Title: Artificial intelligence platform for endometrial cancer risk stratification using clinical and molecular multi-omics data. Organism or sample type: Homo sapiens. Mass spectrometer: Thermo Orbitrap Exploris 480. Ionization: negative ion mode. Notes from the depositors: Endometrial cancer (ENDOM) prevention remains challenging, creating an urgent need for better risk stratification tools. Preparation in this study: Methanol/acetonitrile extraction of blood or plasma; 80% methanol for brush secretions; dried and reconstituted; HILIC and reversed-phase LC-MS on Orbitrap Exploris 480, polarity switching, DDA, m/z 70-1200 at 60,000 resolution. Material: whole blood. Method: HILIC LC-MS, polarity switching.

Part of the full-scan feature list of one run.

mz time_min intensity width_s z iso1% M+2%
985.009 6.77 2.7e7 13 1 28 -
961.048 6.77 2.5e7 12 1 24 8
731.012 6.77 1.4e7 16 1 24 -
70.338 6.77 9.7e6 14 - - -
1125.054 6.77 8.6e6 12 1 31 -
471.034 6.81 1.0e7 16 - - -
224.023 6.81 8.8e6 22 1 22 -
419.054 6.82 9.4e6 9 - - -
255.047 6.83 2.0e7 21 1 16 15
141.017 6.86 8.4e8 31 1 4 1
656.997 6.86 3.1e7 16 1 19 -
663.047 6.92 6.9e7 5 1 34 17
745.050 6.92 3.9e7 5 1 39 21
827.053 6.92 1.8e7 5 1 40 22
201.026 6.92 1.7e7 5 1 14 16
156.023 6.92 1.7e7 5 2 20 -
909.056 6.92 1.2e7 5 1 36 26
933.017 6.92 9.4e6 6 - - -
447.035 6.92 9.4e6 5 1 24 14
499.041 6.93 8.6e7 5 1 27 13
581.044 6.93 7.0e7 5 1 30 16
851.014 6.93 1.0e7 6 1 37 22
769.012 6.93 8.9e6 6 1 36 24
335.035 6.94 1.9e8 5 1 21 14
417.038 6.94 1.6e8 5 1 25 13
313.053 6.94 1.4e8 5 1 20 13
693.059 6.94 1.2e7 5 1 51 38
277.042 7.01 1.1e7 26 - - -
692.963 7.02 9.0e6 5 - - -
610.961 7.03 1.2e7 5 - - -
142.021 7.04 2.1e7 3 - - -
200.945 7.05 4.1e7 6 1 2 4
282.948 7.05 3.9e7 6 1 4 5
364.951 7.05 2.3e7 5 1 9 5
446.955 7.05 1.6e7 5 1 10 4
96.960 7.06 3.8e7 5 - - -
528.958 7.06 1.4e7 5 1 12 6
89.024 7.08 1.0e7 10 - - -
89.024 7.30 1.4e7 14 1 4 -
260.999 7.30 9.1e6 5 1 7 9
172.958 7.30 8.1e6 3 - - -
154.062 7.31 2.0e7 3 1 8 -
333.060 7.31 1.4e7 3 - - -
439.033 7.33 1.3e7 3 - - -
239.017 7.33 8.0e6 3 - - -
357.029 7.34 4.1e7 3 1 10 -
433.016 7.34 3.4e7 3 1 15 -
515.019 7.34 1.5e7 3 1 15 -
335.047 7.35 7.8e7 5 1 11 -
687.067 7.36 1.4e7 8 1 37 -
649.120 7.36 1.1e7 5 1 25 -
313.065 7.37 2.4e8 8 1 11 2
273.073 7.38 1.7e8 6 1 11 -
665.085 7.38 4.0e7 7 1 26 -
605.157 7.38 3.4e7 5 1 25 -
627.138 7.38 2.8e7 6 1 24 -
72.772 7.38 1.7e7 6 - - -
229.083 7.38 1.1e7 5 - - -
957.175 7.38 1.1e7 5 - - -
201.088 7.38 8.3e6 6 - - -
291.083 7.39 8.4e9 6 1 11 2
247.094 7.39 2.1e8 6 1 12 2
621.121 7.39 1.3e8 5 1 26 8
643.103 7.39 1.1e8 6 1 23 5
203.104 7.39 4.0e7 6 1 12 -
159.114 7.39 3.4e7 6 1 11 -
215.068 7.39 3.0e7 7 - - -
187.072 7.39 1.7e7 6 - - -
935.193 7.39 1.1e7 5 1 36 -
185.093 7.39 1.1e7 6 - - -
1011.087 7.39 1.1e7 5 1 52 -
995.123 7.39 1.0e7 5 1 38 -
164.012 7.40 1.9e8 7 2 10 -
659.068 7.40 8.3e7 5 1 22 8
681.050 7.40 4.8e7 5 1 25 10
973.140 7.40 2.0e7 4 1 31 -
157.098 7.40 1.6e7 6 - - -
989.105 7.40 1.4e7 4 - - -
951.159 7.40 1.4e7 5 1 36 -
233.078 7.40 8.4e6 8 - - -
1033.070 7.40 8.3e6 5 1 36 -
225.086 7.41 1.3e7 7 - - -
329.533 7.41 1.1e7 4 - - -
269.076 7.41 1.0e7 8 - - -
311.019 7.41 9.5e6 7 - - -
283.026 7.41 8.6e6 5 - - -
329.030 7.42 6.0e8 7 1 11 2
703.032 7.42 1.8e7 7 1 26 -
333.023 7.42 1.4e7 7 - - -
351.012 7.43 1.8e8 9 1 11 -
340.021 7.43 2.2e7 5 2 27 -
505.041 7.43 9.2e6 5 - - -
366.987 7.43 9.2e6 5 - - -
725.014 7.45 9.2e6 5 1 23 -
191.020 7.46 9.5e7 3 1 6 2
343.995 7.46 5.2e7 3 1 11 -
433.016 7.46 3.9e7 4 1 15 -
515.019 7.46 1.2e7 5 - - -
357.029 7.47 2.0e7 5 - - -
439.033 7.47 8.0e6 5 1 15 -
141.017 7.49 1.3e8 23 1 5 1
305.023 7.50 8.0e6 14 1 10 -
89.024 7.58 1.3e7 31 - - -
78.959 7.68 9.1e6 3 - - -
78.959 7.72 1.0e7 5 - - -
78.959 7.80 1.1e7 3 - - -
96.970 7.85 1.7e7 37 - - -
78.959 7.88 1.1e7 7 - - -
78.959 7.93 8.6e6 5 - - -
89.024 8.05 1.2e7 9 - - -
89.024 8.40 1.4e7 9 - - -
89.024 8.55 1.5e7 5 - - -
89.024 8.74 1.7e7 12 - - -
343.995 8.86 1.0e8 12 1 12 2
131.083 8.87 9.7e6 9 - - -
89.024 8.88 1.8e7 5 - - -
89.024 8.93 2.0e7 3 - - -
89.024 8.98 2.1e7 5 - - -
145.098 9.15 2.5e7 5 1 7 -
89.024 9.15 2.0e7 9 - - -
89.024 9.24 2.0e7 3 - - -
89.024 9.79 1.9e7 23 - - -
89.024 9.82 1.8e7 3 - - -
89.024 10.19 9.7e6 8 - - -
343.995 10.88 2.2e7 23 1 12 2
76.970 11.24 9.7e6 24 - - -
76.970 11.33 8.8e6 16 - - -
